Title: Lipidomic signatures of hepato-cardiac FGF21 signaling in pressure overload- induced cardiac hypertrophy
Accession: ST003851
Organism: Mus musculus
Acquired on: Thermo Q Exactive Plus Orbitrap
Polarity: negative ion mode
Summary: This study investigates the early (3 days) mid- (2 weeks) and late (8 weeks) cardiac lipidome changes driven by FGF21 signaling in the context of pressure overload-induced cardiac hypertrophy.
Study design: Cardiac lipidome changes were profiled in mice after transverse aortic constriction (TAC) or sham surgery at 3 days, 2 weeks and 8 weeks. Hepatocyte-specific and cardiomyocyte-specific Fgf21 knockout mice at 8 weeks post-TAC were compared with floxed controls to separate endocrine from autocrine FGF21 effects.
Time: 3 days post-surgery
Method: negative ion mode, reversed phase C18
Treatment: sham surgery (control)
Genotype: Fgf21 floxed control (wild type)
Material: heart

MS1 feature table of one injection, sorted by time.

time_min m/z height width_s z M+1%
2.68 215.845 2.0e5 50 - -
2.69 300.785 8.8e4 49 - -
2.82 441.204 1.9e5 7 1 23
2.85 400.156 9.0e4 6 - -
2.86 657.038 7.7e4 9 - -
2.87 498.139 1.1e5 6 - -
2.87 545.026 6.2e4 16 - -
2.90 405.017 1.0e5 15 - -
2.91 209.004 1.1e5 15 - -
2.91 212.997 8.8e4 2 - -
2.91 469.030 8.8e4 15 - -
2.91 433.012 8.6e4 16 - -
2.91 369.036 7.0e4 16 - -
2.91 483.045 6.6e4 14 - -
2.91 418.997 6.4e4 18 - -
2.92 351.009 1.2e5 16 - -
2.92 337.030 9.9e4 13 - -
2.92 245.004 8.9e4 10 - -
2.92 363.010 8.2e4 6 - -
2.92 335.014 7.8e4 16 - -
2.92 423.008 7.2e4 17 - -
2.92 429.037 7.0e4 16 - -
2.92 365.025 7.0e4 16 - -
2.92 385.011 6.6e4 7 - -
2.92 385.031 6.5e4 17 - -
2.92 537.018 6.4e4 16 - -
2.93 202.858 1.1e5 10 - -
2.93 203.857 1.0e5 9 - -
2.93 579.028 7.8e4 16 - -
2.93 515.015 6.8e4 14 - -
2.93 359.014 6.3e4 12 - -
2.95 514.224 1.9e5 9 1 32
2.95 415.022 9.1e4 16 - -
2.95 465.018 8.5e4 16 - -
2.95 369.000 8.2e4 15 - -
2.95 260.905 8.2e4 9 - -
2.95 336.994 7.6e4 20 - -
2.95 307.003 6.4e4 25 - -
2.95 505.012 6.3e4 19 - -
2.96 202.862 2.1e5 7 - -
2.96 489.789 1.1e5 8 - -
2.96 565.714 7.6e4 14 - -
2.96 528.187 7.5e4 7 - -
2.96 479.034 7.2e4 16 - -
2.96 440.224 7.0e4 7 - -
2.96 297.163 7.0e4 8 - -
2.96 192.855 6.9e4 130 - -
2.96 397.031 6.9e4 16 - -
2.96 517.031 6.8e4 14 - -
2.98 490.786 1.8e5 10 - -
2.98 455.233 1.7e5 5 - -
2.98 332.827 1.6e5 10 - -
2.98 259.904 1.2e5 8 - -
2.98 340.941 1.1e5 5 - -
2.98 843.491 9.7e4 5 - -
2.98 293.176 7.9e4 10 - -
2.98 492.782 7.9e4 6 - -
2.98 487.020 7.6e4 18 - -
2.98 551.033 7.3e4 15 - -
2.98 905.016 6.5e4 5 - -
2.98 757.086 6.5e4 9 - -
2.99 311.169 2.5e5 7 1 24
2.99 722.600 1.4e5 5 - -
2.99 340.860 1.3e5 8 - -
2.99 491.784 1.2e5 8 - -
2.99 780.522 1.1e5 5 1 55
2.99 529.185 7.6e4 7 - -
2.99 483.009 7.2e4 15 - -
2.99 313.863 7.1e4 8 - -
2.99 397.011 7.1e4 12 - -
2.99 413.026 7.1e4 12 - -
2.99 841.490 7.0e4 3 - -
2.99 193.086 6.5e4 15 - -
2.99 840.491 6.4e4 3 - -
3.00 260.899 2.7e5 8 - -
3.00 355.020 1.3e5 15 - -
3.00 297.153 1.2e5 7 - -
3.00 314.861 1.2e5 9 - -
3.00 403.307 1.2e5 7 - -
3.00 379.180 9.6e4 3 - -
3.00 383.016 8.7e4 16 - -
3.00 447.028 8.6e4 16 - -
3.00 305.023 8.2e4 16 - -
3.00 421.012 7.7e4 15 - -
3.00 240.890 7.6e4 7 - -
3.00 547.022 7.4e4 16 - -
3.00 511.040 7.3e4 13 - -
3.00 401.006 7.2e4 18 - -
3.00 633.037 6.6e4 13 - -
3.00 583.040 6.5e4 16 - -
3.00 906.013 6.5e4 4 1 67
3.00 535.022 6.3e4 16 - -
3.01 161.912 2.9e5 8 - -
3.01 339.201 1.9e5 7 - -
3.01 343.853 1.8e5 7 - -
3.01 531.187 1.2e5 8 - -
3.01 190.858 1.1e5 111 - -
3.01 427.021 7.7e4 12 - -
3.01 543.046 7.2e4 16 - -
3.01 399.027 6.8e4 14 - -
